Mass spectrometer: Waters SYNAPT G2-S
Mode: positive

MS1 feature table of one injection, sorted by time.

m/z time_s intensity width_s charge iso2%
239.0905 152 7.3e2 29 - -
113.9406 152 5.6e2 68 - -
672.3639 157 1.4e3 28 - -
102.0133 157 8.8e2 198 - -
132.1025 157 3.3e2 33 - -
365.2312 160 1.5e3 17 - -
170.0965 160 1.3e3 255 - -
342.2385 160 9.9e2 17 - -
267.1323 160 9.6e2 32 - -
241.8844 160 8.8e2 118 - -
301.0752 160 7.0e2 85 - -
225.1094 165 2.2e3 37 - -
379.2109 165 1.2e3 24 - -
209.9437 165 7.7e2 60 - -
435.2168 165 5.7e2 28 - -
347.2208 168 1.3e3 17 - -
284.1836 168 1.2e3 25 - -
209.9401 168 9.0e2 102 - -
229.1423 168 6.7e2 65 - -
192.9288 168 5.4e2 85 - -
140.9933 168 5.1e2 101 - -
307.0805 168 3.9e2 48 - -
110.0094 168 3.0e2 61 - -
235.0935 168 2.7e2 15 - -
377.2131 173 1.9e3 15 - -
187.1262 173 4.6e2 49 - -
653.9917 173 4.4e2 25 - -
216.9333 173 4.1e2 32 - -
140.9604 173 4.0e2 118 - -
266.9126 177 5.8e2 61 - -
246.8945 177 5.7e2 69 - -
479.2450 177 4.0e2 25 - -
210.9389 177 3.9e2 28 - -
149.9274 177 2.5e2 17 - -
413.2647 180 2.3e3 175 - -
303.1770 180 7.3e2 23 - -
267.1709 180 7.1e2 20 - -
317.1225 180 5.9e2 20 - -
114.9629 180 4.8e2 57 - -
570.2803 180 4.1e2 68 - -
145.1024 180 3.3e2 40 - -
116.9745 185 6.6e2 145 - -
207.0988 185 4.5e2 61 - -
152.9220 185 3.2e2 44 - -
361.1935 185 2.9e2 37 - -
451.2018 185 2.8e2 32 - -
165.9916 185 2.1e2 44 - -
308.0909 188 6.7e2 52 - -
273.8882 188 5.0e2 33 - -
197.9177 188 4.3e2 32 - -
192.9384 188 3.4e2 40 - -
119.0887 188 3.0e2 41 - -
159.1173 188 3.0e2 48 - -
185.8830 188 2.7e2 45 - -
197.9147 193 9.5e2 88 - -
222.9600 193 8.0e2 295 - -
243.8850 193 5.8e2 141 - -
310.9395 193 4.8e2 89 - -
219.9289 193 4.7e2 100 - -
355.0721 193 3.7e2 50 - -
385.8381 193 2.7e2 37 - -
347.2032 197 1.1e3 17 - -
221.0769 197 9.3e2 20 - -
222.9580 197 5.1e2 41 - -
237.9340 197 4.9e2 44 - -
127.9791 197 3.8e2 48 - -
219.8982 197 3.5e2 37 - -
391.7449 201 7.3e2 32 - -
279.8650 201 7.2e2 36 - -
210.9297 201 4.5e2 20 - -
251.9008 201 4.2e2 37 - -
189.9365 201 3.4e2 120 - -
130.0505 201 3.2e2 52 - -
121.9580 201 2.5e2 48 - -
174.1280 205 4.6e2 153 - -
275.8881 205 4.5e2 97 - -
391.4899 205 3.5e2 33 - -
370.1890 205 3.5e2 28 - -
296.9038 205 3.4e2 56 - -
235.1691 205 2.4e2 45 - -
191.9328 208 1.1e3 76 - -
188.1039 208 9.1e2 28 - -
197.9100 208 7.0e2 85 - -
143.9800 208 5.5e2 28 - -
288.9189 208 4.7e2 121 - -
521.9846 208 4.3e2 32 - -
459.2772 208 3.5e2 36 - -
110.9612 208 3.1e2 37 - -
156.9654 208 3.0e2 28 - -
118.0650 213 1.6e3 28 - -
269.9161 213 7.4e2 53 - -
650.6554 213 4.5e2 25 - -
141.0713 213 4.3e2 33 - -
182.9623 213 3.5e2 101 - -
238.9346 213 3.5e2 21 - -
138.9841 213 3.3e2 43 - -
391.2283 217 8.4e2 21 - -
295.1514 217 6.0e2 16 - -
392.2024 217 4.3e2 35 - -
367.8279 217 4.2e2 93 - -
209.9479 217 3.5e2 28 - -
116.9622 217 3.2e2 53 - -
149.9270 217 2.9e2 43 - -
392.2409 217 1.7e2 43 - -
164.0403 221 2.4e3 13 - -
243.1210 221 1.2e3 12 - -
237.9380 221 7.0e2 48 - -
220.1126 221 6.5e2 137 - -
119.9574 221 4.0e2 141 - -
189.9464 221 3.8e2 61 - -
567.2972 221 3.7e2 35 - -
292.8558 221 2.5e2 25 - -
134.9423 221 2.2e2 23 - -
285.8786 221 2.0e2 16 - -
271.1149 221 1.7e2 20 - -
138.9639 225 7.3e2 149 - -
179.9907 225 5.0e2 138 - -
125.9643 225 4.0e2 76 - -
149.0235 225 4.0e2 65 - -
207.9847 225 3.7e2 109 - -
218.1078 225 3.3e2 20 - -
435.1716 230 1.0e3 12 - -
144.0784 230 7.7e2 25 - -
168.9176 230 5.1e2 36 - -
171.1000 230 3.8e2 85 - -
221.1149 230 3.7e2 68 - -
411.7576 230 3.4e2 80 - -
297.8356 230 3.2e2 101 - -
193.9488 230 3.0e2 45 - -
123.1177 230 1.8e2 52 - -
227.8840 233 9.3e2 85 - -
279.8636 233 7.5e2 129 - -
331.8840 233 5.8e2 48 - -
230.1455 233 5.7e2 32 - -
217.8597 233 5.1e2 157 - -
185.8856 233 3.9e2 104 - -
280.0948 233 3.2e2 52 - -
124.9763 233 3.0e2 104 - -
139.9631 233 2.5e2 48 - -
777.4297 233 2.1e2 36 - -
806.4361 237 9.0e2 12 2 -
247.8924 237 7.6e2 213 - -
414.2736 237 6.7e2 35 - -
177.9016 237 5.2e2 214 - -
173.9306 237 4.5e2 202 - -
282.2211 237 4.4e2 218 - -
225.9112 237 3.6e2 128 - -
230.8899 237 3.5e2 20 - -
234.9437 237 3.4e2 60 - -
251.8975 237 3.2e2 41 - -
402.8083 237 2.8e2 28 - -
179.9181 241 9.8e2 36 - -
258.8854 241 5.0e2 93 - -
165.9223 241 3.5e2 43 - -
255.8784 241 3.5e2 128 - -
220.9334 241 2.7e2 61 - -
133.9752 241 2.5e2 141 - -
317.8551 241 2.3e2 28 - -
363.8614 241 1.9e2 28 - -
117.9350 245 2.0e3 267 - -
215.8897 245 6.5e2 169 - -
288.8659 245 4.2e2 36 - -
215.0882 245 3.5e2 25 - -
180.9176 245 2.1e2 36 - -
213.9226 250 8.3e2 153 - -
159.9570 250 5.9e2 157 - -
126.9603 250 3.2e2 36 - -
216.9324 250 3.2e2 36 - -
130.0079 250 2.9e2 121 - -
193.9294 250 2.6e2 93 - -
226.1597 250 2.4e2 28 - -
115.9412 250 2.2e2 28 - -
295.8387 250 1.8e2 51 - -
210.1163 253 1.3e3 25 - -
755.1204 253 6.4e2 15 2 -
406.2153 253 4.2e2 16 - -
124.0594 253 3.0e2 32 - -
104.0092 253 2.8e2 51 - -
755.3683 258 1.3e3 23 2 -
755.1142 258 8.2e2 15 2 -
291.8581 258 7.5e2 73 - -
242.8927 258 5.5e2 56 - -
253.1456 258 4.8e2 36 - -
168.9215 258 4.0e2 45 - -
124.0868 258 3.1e2 45 - -
252.8973 258 3.0e2 36 - -
210.9440 258 2.8e2 25 - -
213.1114 258 2.3e2 20 - -
271.9073 258 1.9e2 32 - -
114.9713 261 1.8e3 243 - -
193.1312 261 5.6e2 181 - -
243.8898 261 3.0e2 23 - -
156.0527 261 2.5e2 23 - -
217.8841 261 2.4e2 41 - -
269.9102 265 1.6e3 283 - -
112.9673 265 5.1e2 226 - -
144.9921 265 4.0e2 206 - -
169.9323 265 3.4e2 69 - -
110.0090 265 3.4e2 96 - -
396.7920 265 2.6e2 33 - -
